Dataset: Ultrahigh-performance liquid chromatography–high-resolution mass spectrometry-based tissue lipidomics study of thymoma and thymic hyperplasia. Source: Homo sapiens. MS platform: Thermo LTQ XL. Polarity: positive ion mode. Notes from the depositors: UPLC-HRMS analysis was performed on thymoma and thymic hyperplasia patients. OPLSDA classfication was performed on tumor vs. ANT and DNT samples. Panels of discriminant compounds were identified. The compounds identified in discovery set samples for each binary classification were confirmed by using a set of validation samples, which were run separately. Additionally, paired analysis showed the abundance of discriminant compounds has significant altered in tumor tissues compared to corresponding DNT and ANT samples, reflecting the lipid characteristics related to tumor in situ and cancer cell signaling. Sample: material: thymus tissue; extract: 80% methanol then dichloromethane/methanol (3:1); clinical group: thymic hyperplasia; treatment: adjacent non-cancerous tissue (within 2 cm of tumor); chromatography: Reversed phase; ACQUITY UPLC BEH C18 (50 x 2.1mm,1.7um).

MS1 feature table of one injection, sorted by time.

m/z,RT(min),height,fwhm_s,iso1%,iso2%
851.707,16.66,2.5e4,8,48,-
196.851,16.66,2.1e4,4,-,-
846.683,16.66,1.1e4,6,-,-
867.683,16.66,9.7e3,7,-,-
822.772,16.67,1.1e4,5,-,-
899.840,16.69,3.8e4,5,-,-
823.742,16.69,2.8e4,6,-,-
898.688,16.69,2.3e4,6,62,-
873.894,16.69,1.9e4,6,-,-
872.619,16.69,1.8e4,7,89,-
901.758,16.69,1.8e4,8,-,-
899.726,16.69,1.3e4,7,-,-
900.887,16.69,1.3e4,8,-,-
901.856,16.69,1.2e4,8,-,-
873.526,16.69,1.1e4,5,224,-
198.727,16.69,1.1e4,10,-,-
872.560,16.69,1.0e4,5,-,-
942.808,16.69,8.9e3,7,-,-
873.121,16.69,6.4e3,5,-,-
196.849,16.70,3.5e4,8,-,-
224.699,16.70,2.3e4,7,48,-
198.730,16.70,2.1e4,5,-,-
873.622,16.70,1.4e4,5,-,-
956.861,16.70,1.2e4,9,-,-
872.571,16.70,1.2e4,5,170,-
770.712,16.70,1.0e4,13,-,-
211.691,16.70,7.8e3,6,-,-
898.988,16.70,7.5e3,4,-,-
873.102,16.70,6.9e3,5,-,-
196.929,16.70,6.7e3,10,-,-
916.793,16.70,6.5e3,12,90,-
212.149,16.70,6.2e3,23,-,-
190.777,16.70,5.6e3,10,-,-
221.539,16.70,5.4e3,5,-,-
864.764,16.70,5.3e3,10,-,-
218.195,16.72,3.3e4,7,24,-
273.493,16.72,2.5e4,9,-,-
919.710,16.72,2.0e4,9,55,-
218.446,16.72,1.9e4,6,-,-
198.729,16.72,1.8e4,4,-,-
899.703,16.72,1.7e4,7,74,-
855.744,16.72,1.5e4,6,-,-
224.950,16.72,1.3e4,7,-,-
955.845,16.72,1.3e4,13,-,-
913.791,16.72,1.2e4,5,-,-
882.756,16.72,1.1e4,5,-,-
218.320,16.72,1.1e4,4,-,-
221.411,16.72,1.0e4,4,-,-
899.913,16.72,7.8e3,6,-,-
939.808,16.72,7.7e3,8,-,-
221.534,16.72,7.5e3,4,-,-
873.089,16.72,6.9e3,5,-,-
221.657,16.72,4.3e3,5,-,-
873.725,16.73,6.7e4,6,38,-
903.737,16.73,5.3e4,10,60,22
899.737,16.73,3.8e4,6,90,-
198.733,16.73,2.4e4,4,-,-
794.918,16.73,1.6e4,5,-,-
872.529,16.73,1.4e4,5,58,-
914.810,16.73,1.3e4,5,-,-
910.780,16.73,1.3e4,8,51,-
847.712,16.73,1.2e4,7,-,-
241.452,16.73,1.1e4,6,-,-
847.798,16.73,1.1e4,9,-,-
198.739,16.73,1.0e4,7,-,-
884.764,16.73,9.9e3,7,-,-
873.403,16.73,8.5e3,4,171,-
881.749,16.73,8.4e3,6,-,-
873.138,16.73,7.8e3,5,-,-
872.508,16.73,7.1e3,6,-,-
873.234,16.73,6.7e3,5,-,-
872.493,16.73,6.4e3,5,-,-
872.379,16.73,6.2e3,4,-,-
360.361,16.73,5.8e3,16,-,-
601.483,16.73,4.8e3,8,-,-
872.668,16.75,3.5e4,5,63,-
893.697,16.75,3.3e4,9,60,27
100.313,16.75,2.9e4,8,-,-
283.741,16.75,2.7e4,8,-,-
898.885,16.75,2.2e4,5,55,66
429.246,16.75,1.3e4,12,-,-
900.897,16.75,1.3e4,3,-,-
872.456,16.75,9.8e3,5,-,-
618.114,16.75,9.6e3,10,-,-
873.924,16.75,9.2e3,7,-,-
196.769,16.75,8.9e3,10,-,-
957.862,16.75,8.2e3,8,-,-
113.070,16.75,6.0e3,11,-,-
488.392,16.75,6.0e3,6,-,-
281.326,16.75,4.9e3,8,-,-
930.825,16.76,9.9e3,10,-,-
982.879,16.76,9.5e3,6,-,-
758.219,16.76,5.4e3,14,-,-
804.779,16.76,4.0e3,9,-,-
378.999,16.78,8.4e3,156,-,-
502.314,16.78,7.5e3,13,-,-
460.267,16.78,7.0e3,7,-,-
338.340,16.78,5.7e3,8,-,-
722.700,16.78,5.6e3,5,-,-
384.934,16.78,4.4e3,10,-,-
